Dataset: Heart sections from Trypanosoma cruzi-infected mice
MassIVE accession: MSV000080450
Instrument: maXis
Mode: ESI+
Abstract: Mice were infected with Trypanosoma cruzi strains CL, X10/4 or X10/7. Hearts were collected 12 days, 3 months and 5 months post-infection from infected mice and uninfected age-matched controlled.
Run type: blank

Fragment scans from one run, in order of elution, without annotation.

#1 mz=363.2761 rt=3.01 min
| m/z | rel. int. |
|---|---|
| 84.041 | 7 |
| 93.035 | 10 |
| 117.057 | 7 |
| 119.001 | 6 |
| 121.013 | 11 |
| 122.015 | 6 |
| 130.074 | 6 |
| 133.950 | 7 |
| 134.977 | 6 |
| 137.010 | 33 |
| 143.085 | 7 |
| 145.941 | 6 |
| 147.011 | 6 |
| 149.024 | 9 |
| 153.005 | 27 |
| 154.001 | 6 |
| 155.019 | 57 |
| 157.001 | 11 |
| 159.973 | 6 |
| 162.876 | 6 |
| 171.015 | 100 |
| 172.016 | 10 |
| 184.957 | 6 |
| 189.091 | 6 |
| 191.004 | 9 |
| 198.991 | 6 |
| 202.134 | 6 |
| 209.058 | 6 |
| 216.863 | 6 |
| 219.985 | 6 |
| 229.867 | 7 |
| 231.993 | 6 |
| 244.953 | 7 |
| 253.886 | 6 |
| 276.151 | 7 |
| 279.028 | 6 |

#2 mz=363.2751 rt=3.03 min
| m/z | rel. int. |
|---|---|
| 91.965 | 5 |
| 93.030 | 5 |
| 95.027 | 5 |
| 121.013 | 19 |
| 122.990 | 6 |
| 137.007 | 27 |
| 139.024 | 9 |
| 143.952 | 5 |
| 153.004 | 23 |
| 154.982 | 4 |
| 155.020 | 50 |
| 156.003 | 5 |
| 157.000 | 9 |
| 171.014 | 100 |
| 172.019 | 7 |
| 173.029 | 6 |
| 178.042 | 5 |
| 186.927 | 4 |
| 189.015 | 7 |
| 209.062 | 5 |
| 218.863 | 4 |
| 249.040 | 5 |
| 252.152 | 4 |

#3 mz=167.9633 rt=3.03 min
| m/z | rel. int. |
|---|---|
| 81.067 | 18 |
| 84.959 | 100 |
| 90.948 | 23 |
| 96.972 | 12 |
| 100.916 | 10 |
| 100.937 | 14 |
| 102.967 | 15 |
| 105.964 | 18 |
| 108.959 | 15 |
| 109.040 | 16 |
| 110.046 | 16 |
| 113.963 | 9 |
| 115.977 | 15 |
| 116.967 | 21 |
| 117.974 | 13 |
| 118.960 | 10 |
| 120.979 | 21 |
| 121.941 | 11 |
| 121.960 | 10 |
| 126.088 | 12 |
| 126.939 | 6 |
| 131.930 | 18 |
| 131.975 | 19 |
| 138.991 | 15 |
| 144.996 | 13 |
| 152.991 | 8 |
| 164.988 | 10 |

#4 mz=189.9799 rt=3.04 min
| m/z | rel. int. |
|---|---|
| 74.954 | 12 |
| 75.026 | 14 |
| 79.021 | 14 |
| 88.023 | 12 |
| 90.948 | 12 |
| 96.941 | 13 |
| 102.964 | 11 |
| 103.950 | 9 |
| 105.964 | 49 |
| 106.903 | 9 |
| 107.087 | 12 |
| 115.053 | 11 |
| 116.980 | 13 |
| 118.967 | 8 |
| 121.869 | 17 |
| 121.966 | 100 |
| 122.965 | 18 |
| 123.964 | 35 |
| 131.973 | 34 |
| 142.954 | 14 |
| 148.989 | 19 |
| 157.065 | 13 |
| 167.953 | 9 |

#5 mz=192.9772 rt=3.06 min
| m/z | rel. int. |
|---|---|
| 77.024 | 17 |
| 92.904 | 25 |
| 95.040 | 16 |
| 96.043 | 15 |
| 100.962 | 14 |
| 102.948 | 13 |
| 105.011 | 27 |
| 105.959 | 20 |
| 107.959 | 63 |
| 108.957 | 16 |
| 109.065 | 14 |
| 119.052 | 14 |
| 121.976 | 8 |
| 123.048 | 19 |
| 123.968 | 100 |
| 125.953 | 13 |
| 128.934 | 10 |
| 130.044 | 20 |
| 133.067 | 19 |
| 133.959 | 25 |
| 135.046 | 15 |
| 135.118 | 10 |
| 136.048 | 17 |
| 136.956 | 9 |
| 145.069 | 15 |
| 145.980 | 12 |
| 148.008 | 10 |
| 148.941 | 17 |
| 150.936 | 11 |
| 153.948 | 8 |
| 158.970 | 10 |
| 168.939 | 13 |
| 168.977 | 10 |
| 186.931 | 7 |

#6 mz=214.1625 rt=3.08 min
| m/z | rel. int. |
|---|---|
| 75.026 | 11 |
| 77.004 | 14 |
| 77.041 | 4 |
| 79.021 | 100 |
| 80.024 | 6 |
| 81.019 | 5 |
| 81.071 | 6 |
| 84.965 | 6 |
| 85.046 | 6 |
| 93.038 | 10 |
| 95.016 | 32 |
| 97.033 | 22 |
| 99.060 | 4 |
| 102.038 | 4 |
| 102.971 | 6 |
| 108.912 | 5 |
| 115.056 | 4 |
| 117.073 | 11 |
| 118.021 | 7 |
| 126.924 | 14 |
| 131.088 | 6 |
| 135.087 | 5 |
| 140.977 | 4 |
| 142.977 | 5 |
| 142.991 | 7 |
| 146.105 | 5 |
| 146.980 | 4 |
| 161.103 | 6 |
| 167.979 | 4 |
| 169.954 | 4 |
| 173.134 | 5 |
| 191.146 | 14 |

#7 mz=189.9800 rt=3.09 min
| m/z | rel. int. |
|---|---|
| 100.952 | 8 |
| 105.963 | 27 |
| 106.951 | 7 |
| 106.983 | 8 |
| 108.900 | 5 |
| 121.966 | 100 |
| 123.964 | 19 |
| 125.946 | 6 |
| 130.967 | 11 |
| 131.085 | 10 |
| 134.877 | 12 |
| 148.089 | 10 |
| 149.097 | 8 |
| 164.941 | 8 |
| 165.056 | 13 |
| 165.940 | 10 |
| 166.945 | 8 |
| 167.958 | 9 |
| 184.955 | 6 |
| 186.010 | 5 |

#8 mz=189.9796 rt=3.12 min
| m/z | rel. int. |
|---|---|
| 74.955 | 8 |
| 79.021 | 24 |
| 79.940 | 6 |
| 88.021 | 6 |
| 90.949 | 7 |
| 91.053 | 6 |
| 95.017 | 7 |
| 100.915 | 6 |
| 102.948 | 6 |
| 104.950 | 6 |
| 105.069 | 8 |
| 105.963 | 14 |
| 111.938 | 5 |
| 115.057 | 8 |
| 116.051 | 6 |
| 116.980 | 7 |
| 118.984 | 10 |
| 120.961 | 7 |
| 121.967 | 100 |
| 122.969 | 5 |
| 123.964 | 7 |
| 125.005 | 10 |
| 126.940 | 8 |
| 128.062 | 6 |
| 131.958 | 17 |
| 135.115 | 8 |
| 137.013 | 7 |
| 141.967 | 8 |
| 144.950 | 6 |
| 145.970 | 8 |
| 148.955 | 5 |
| 156.991 | 6 |
| 162.101 | 5 |
| 162.939 | 7 |
| 166.946 | 8 |
| 172.091 | 5 |

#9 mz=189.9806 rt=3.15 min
| m/z | rel. int. |
|---|---|
| 76.932 | 8 |
| 88.023 | 6 |
| 91.949 | 7 |
| 95.013 | 6 |
| 105.963 | 14 |
| 106.905 | 8 |
| 108.055 | 5 |
| 114.034 | 9 |
| 120.961 | 7 |
| 121.966 | 100 |
| 123.967 | 7 |
| 131.948 | 4 |
| 132.955 | 9 |
| 135.955 | 7 |
| 150.067 | 11 |
| 162.970 | 6 |
| 169.927 | 5 |

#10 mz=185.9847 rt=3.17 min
| m/z | rel. int. |
|---|---|
| 77.004 | 12 |
| 83.069 | 13 |
| 89.940 | 9 |
| 90.904 | 15 |
| 90.947 | 35 |
| 92.051 | 14 |
| 93.067 | 14 |
| 97.966 | 14 |
| 100.978 | 13 |
| 102.956 | 9 |
| 104.943 | 13 |
| 108.956 | 13 |
| 111.966 | 14 |
| 113.965 | 21 |
| 114.953 | 11 |
| 116.001 | 18 |
| 116.972 | 100 |
| 117.975 | 27 |
| 118.943 | 24 |
| 118.966 | 37 |
| 119.954 | 17 |
| 126.962 | 18 |
| 127.974 | 28 |
| 128.975 | 5 |
| 129.970 | 20 |
| 131.047 | 11 |
| 131.982 | 22 |
| 134.982 | 13 |
| 137.986 | 11 |
| 153.955 | 12 |
| 154.957 | 9 |
| 156.971 | 20 |
| 157.993 | 11 |
| 161.970 | 25 |
| 163.988 | 10 |
| 181.951 | 12 |

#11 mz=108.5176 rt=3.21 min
| m/z | rel. int. |
|---|---|
| 77.999 | 6 |
| 84.003 | 4 |
| 86.006 | 10 |
| 86.977 | 7 |
| 87.003 | 48 |
| 88.004 | 7 |
| 88.023 | 6 |
| 90.936 | 6 |
| 93.007 | 7 |
| 95.010 | 5 |
| 96.009 | 100 |
| 97.010 | 16 |
| 97.073 | 6 |
| 98.948 | 8 |
| 98.986 | 7 |
| 100.943 | 6 |
| 106.966 | 6 |

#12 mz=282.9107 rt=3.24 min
| m/z | rel. int. |
|---|---|
| 84.959 | 14 |
| 87.030 | 17 |
| 90.947 | 64 |
| 100.944 | 12 |
| 108.956 | 41 |
| 110.959 | 15 |
| 113.954 | 19 |
| 116.995 | 17 |
| 117.960 | 14 |
| 131.946 | 15 |
| 131.978 | 22 |
| 144.960 | 14 |
| 150.993 | 18 |
| 154.991 | 16 |
| 158.996 | 14 |
| 167.086 | 13 |
| 174.869 | 15 |
| 182.984 | 13 |
| 194.877 | 15 |
| 196.985 | 14 |
| 206.896 | 20 |
| 208.880 | 30 |
| 209.887 | 21 |
| 210.903 | 32 |
| 210.993 | 15 |
| 218.864 | 15 |
| 225.882 | 14 |
| 226.893 | 100 |
| 227.087 | 13 |
| 227.901 | 26 |
| 229.894 | 15 |
| 231.898 | 32 |
| 235.059 | 12 |
| 254.892 | 13 |
| 257.066 | 13 |
| 273.812 | 13 |

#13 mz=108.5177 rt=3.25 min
| m/z | rel. int. |
|---|---|
| 86.007 | 41 |
| 87.004 | 100 |
| 88.951 | 9 |
| 93.010 | 13 |
| 93.056 | 9 |
| 95.012 | 41 |
| 96.009 | 51 |
| 96.063 | 5 |
| 97.009 | 17 |
| 97.950 | 9 |
| 98.006 | 11 |
| 99.945 | 8 |
| 103.953 | 11 |
| 104.016 | 15 |
| 106.015 | 11 |

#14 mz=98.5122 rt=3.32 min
| m/z | rel. int. |
|---|---|
| 74.937 | 7 |
| 86.008 | 10 |
| 87.006 | 31 |
| 87.061 | 9 |
| 89.962 | 6 |
| 90.947 | 77 |
| 96.009 | 100 |
| 97.009 | 6 |

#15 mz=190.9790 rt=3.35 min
| m/z | rel. int. |
|---|---|
| 80.064 | 10 |
| 80.943 | 10 |
| 81.072 | 11 |
| 90.902 | 12 |
| 100.894 | 7 |
| 105.962 | 49 |
| 108.904 | 8 |
| 108.924 | 8 |
| 116.969 | 8 |
| 117.102 | 5 |
| 117.121 | 5 |
| 117.977 | 7 |
| 121.966 | 100 |
| 123.954 | 13 |
| 126.936 | 10 |
| 131.962 | 10 |
| 135.969 | 9 |
| 149.952 | 31 |
| 156.979 | 9 |
| 186.928 | 4 |

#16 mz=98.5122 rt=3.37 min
| m/z | rel. int. |
|---|---|
| 84.005 | 11 |
| 87.004 | 71 |
| 87.034 | 11 |
| 90.947 | 70 |
| 96.010 | 100 |
| 97.010 | 11 |

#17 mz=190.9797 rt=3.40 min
| m/z | rel. int. |
|---|---|
| 80.929 | 9 |
| 85.027 | 11 |
| 90.945 | 9 |
| 98.949 | 11 |
| 100.989 | 10 |
| 102.944 | 9 |
| 105.962 | 100 |
| 107.072 | 9 |
| 108.903 | 10 |
| 116.966 | 8 |
| 121.965 | 92 |
| 124.019 | 16 |
| 126.921 | 5 |
| 126.972 | 13 |
| 131.961 | 14 |
| 133.961 | 9 |
| 141.012 | 7 |
| 147.101 | 16 |
| 165.002 | 12 |
| 166.964 | 20 |
| 167.953 | 12 |

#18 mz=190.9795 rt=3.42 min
| m/z | rel. int. |
|---|---|
| 98.952 | 13 |
| 105.962 | 81 |
| 107.961 | 35 |
| 108.897 | 11 |
| 116.960 | 7 |
| 118.064 | 10 |
| 121.964 | 100 |
| 122.971 | 7 |
| 123.965 | 25 |
| 126.937 | 9 |
| 130.943 | 10 |
| 131.958 | 24 |
| 134.057 | 11 |
| 136.933 | 10 |
| 144.950 | 14 |
| 144.978 | 13 |
| 149.082 | 11 |
| 149.948 | 19 |
| 153.067 | 8 |
| 161.975 | 14 |
| 164.990 | 10 |
| 174.151 | 10 |
| 183.015 | 9 |
| 183.907 | 10 |
| 184.826 | 6 |

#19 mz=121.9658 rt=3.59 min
| m/z | rel. int. |
|---|---|
| 78.036 | 22 |
| 80.049 | 93 |
| 80.928 | 13 |
| 81.050 | 4 |
| 81.939 | 5 |
| 90.931 | 4 |
| 90.948 | 27 |
| 91.051 | 7 |
| 93.056 | 5 |
| 93.961 | 6 |
| 96.045 | 31 |
| 98.949 | 41 |
| 99.945 | 22 |
| 100.949 | 11 |
| 101.958 | 5 |
| 102.891 | 6 |
| 107.014 | 17 |
| 108.959 | 23 |
| 110.938 | 5 |
| 113.964 | 4 |
| 116.951 | 4 |
| 117.961 | 10 |
| 119.972 | 4 |
| 121.966 | 100 |

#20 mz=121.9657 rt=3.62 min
| m/z | rel. int. |
|---|---|
| 76.021 | 5 |
| 78.034 | 19 |
| 80.049 | 100 |
| 80.930 | 13 |
| 80.993 | 5 |
| 88.954 | 9 |
| 89.999 | 7 |
| 90.948 | 20 |
| 96.043 | 9 |
| 98.008 | 7 |
| 98.945 | 34 |
| 98.991 | 5 |
| 99.947 | 12 |
| 105.068 | 5 |
| 106.030 | 11 |
| 108.955 | 9 |
| 109.948 | 7 |
| 116.951 | 6 |
| 117.957 | 7 |
| 118.964 | 5 |
| 121.966 | 60 |

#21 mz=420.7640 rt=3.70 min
| m/z | rel. int. |
|---|---|
| 86.096 | 100 |
| 87.100 | 14 |
| 95.083 | 22 |
| 98.982 | 35 |
| 102.090 | 14 |
| 119.048 | 14 |
| 124.999 | 19 |
| 132.992 | 17 |
| 135.970 | 15 |
| 140.986 | 33 |
| 148.121 | 18 |
| 153.997 | 15 |
| 156.126 | 15 |
| 163.016 | 39 |
| 168.031 | 17 |
| 174.990 | 21 |
| 184.072 | 35 |
| 188.904 | 15 |
| 190.010 | 17 |
| 195.008 | 17 |
| 199.003 | 34 |
| 209.035 | 15 |
| 213.962 | 18 |
| 231.054 | 14 |
| 232.956 | 30 |
| 233.088 | 15 |
| 241.065 | 18 |
| 257.075 | 15 |
| 261.009 | 15 |
| 265.033 | 17 |
| 283.120 | 17 |
| 327.156 | 15 |
| 333.156 | 31 |
| 335.170 | 40 |
| 336.174 | 23 |
| 353.174 | 30 |

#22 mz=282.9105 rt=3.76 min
| m/z | rel. int. |
|---|---|
| 83.086 | 19 |
| 90.947 | 100 |
| 93.069 | 16 |
| 109.101 | 13 |
| 113.965 | 12 |
| 114.962 | 15 |
| 163.006 | 14 |
| 179.002 | 13 |
| 184.876 | 15 |
| 190.877 | 50 |
| 191.872 | 15 |
| 196.117 | 17 |
| 206.883 | 18 |
| 207.889 | 13 |
| 208.883 | 84 |
| 209.883 | 34 |
| 210.903 | 23 |
| 211.960 | 13 |
| 212.970 | 14 |
| 224.872 | 15 |
| 224.901 | 30 |
| 226.895 | 85 |
| 227.888 | 22 |
| 231.901 | 46 |
| 236.878 | 53 |
| 237.880 | 30 |
| 242.889 | 13 |
| 245.928 | 18 |
| 249.904 | 15 |
| 250.968 | 14 |
| 253.099 | 14 |
| 255.049 | 21 |
| 257.899 | 12 |
| 259.904 | 25 |
| 270.901 | 12 |
| 272.901 | 16 |

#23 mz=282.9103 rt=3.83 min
| m/z | rel. int. |
|---|---|
| 83.050 | 14 |
| 88.954 | 16 |
| 90.947 | 100 |
| 93.064 | 16 |
| 100.943 | 21 |
| 107.088 | 10 |
| 108.961 | 41 |
| 131.000 | 11 |
| 131.974 | 29 |
| 155.975 | 11 |
| 177.009 | 10 |
| 190.870 | 17 |
| 193.889 | 11 |
| 200.861 | 14 |
| 206.931 | 9 |
| 208.885 | 98 |
| 209.887 | 38 |
| 210.026 | 11 |
| 210.896 | 13 |
| 212.926 | 10 |
| 219.863 | 8 |
| 223.012 | 12 |
| 226.895 | 98 |
| 227.896 | 15 |
| 228.893 | 19 |
| 229.908 | 17 |
| 236.879 | 51 |
| 236.915 | 8 |
| 239.893 | 10 |
| 240.076 | 16 |
| 241.881 | 24 |
| 249.913 | 24 |
| 254.889 | 21 |
| 256.145 | 13 |
| 259.898 | 37 |
| 260.903 | 17 |

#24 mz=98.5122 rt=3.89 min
| m/z | rel. int. |
|---|---|
| 74.999 | 8 |
| 84.000 | 5 |
| 87.005 | 16 |
| 88.005 | 4 |
| 90.948 | 44 |
| 92.947 | 7 |
| 96.010 | 100 |
| 97.011 | 4 |

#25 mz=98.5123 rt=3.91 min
| m/z | rel. int. |
|---|---|
| 86.007 | 10 |
| 87.005 | 37 |
| 88.951 | 11 |
| 90.947 | 100 |
| 93.006 | 12 |
| 96.009 | 56 |
| 97.010 | 13 |

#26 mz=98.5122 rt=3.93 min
| m/z | rel. int. |
|---|---|
| 74.999 | 14 |
| 84.003 | 25 |
| 86.010 | 17 |
| 87.004 | 100 |
| 88.002 | 14 |
| 90.948 | 66 |
| 94.010 | 13 |
| 95.012 | 54 |
| 95.990 | 13 |
| 96.008 | 98 |
| 97.009 | 20 |

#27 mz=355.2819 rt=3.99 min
| m/z | rel. int. |
|---|---|
| 81.066 | 21 |
| 84.970 | 10 |
| 95.084 | 15 |
| 98.983 | 23 |
| 113.956 | 8 |
| 116.974 | 8 |
| 118.967 | 14 |
| 144.951 | 9 |
| 148.994 | 8 |
| 163.972 | 9 |
| 170.914 | 27 |
| 178.079 | 10 |
| 180.945 | 8 |
| 188.925 | 86 |
| 190.927 | 9 |
| 190.961 | 17 |
| 194.903 | 9 |
| 194.933 | 9 |
| 195.945 | 23 |
| 205.940 | 17 |
| 206.936 | 26 |
| 208.934 | 21 |
| 210.930 | 10 |
| 211.941 | 15 |
| 211.957 | 14 |
| 226.940 | 10 |
| 229.935 | 9 |
| 236.947 | 8 |
| 239.937 | 17 |
| 244.952 | 19 |
| 244.974 | 14 |
| 246.956 | 12 |
| 257.951 | 9 |
| 275.952 | 9 |
| 284.971 | 11 |
| 355.283 | 100 |

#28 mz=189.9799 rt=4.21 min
| m/z | rel. int. |
|---|---|
| 85.086 | 8 |
| 90.906 | 11 |
| 92.949 | 15 |
| 93.062 | 15 |
| 105.962 | 5 |
| 108.905 | 18 |
| 109.034 | 9 |
| 120.967 | 8 |
| 121.967 | 100 |
| 123.973 | 11 |
| 124.958 | 9 |
| 131.961 | 32 |
| 132.973 | 12 |
| 134.906 | 10 |
| 165.940 | 12 |
| 167.032 | 13 |
| 172.126 | 9 |
| 175.115 | 16 |

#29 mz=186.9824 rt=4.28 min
| m/z | rel. int. |
|---|---|
| 74.953 | 13 |
| 81.069 | 14 |
| 93.955 | 13 |
| 104.948 | 15 |
| 114.948 | 10 |
| 116.970 | 17 |
| 118.939 | 24 |
| 118.968 | 100 |
| 119.942 | 11 |
| 119.976 | 54 |
| 120.962 | 14 |
| 131.975 | 12 |
| 136.950 | 17 |
| 136.976 | 14 |
| 140.941 | 17 |
| 147.969 | 10 |
| 153.945 | 5 |
| 154.959 | 17 |
| 164.968 | 15 |

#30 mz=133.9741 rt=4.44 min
| m/z | rel. int. |
|---|---|
| 74.938 | 49 |
| 79.054 | 40 |
| 84.923 | 13 |
| 87.960 | 8 |
| 92.950 | 52 |
| 95.048 | 33 |
| 100.935 | 19 |
| 105.044 | 17 |
| 110.942 | 9 |
| 115.968 | 18 |
| 116.967 | 11 |
| 121.972 | 14 |
| 123.962 | 100 |
| 124.959 | 17 |
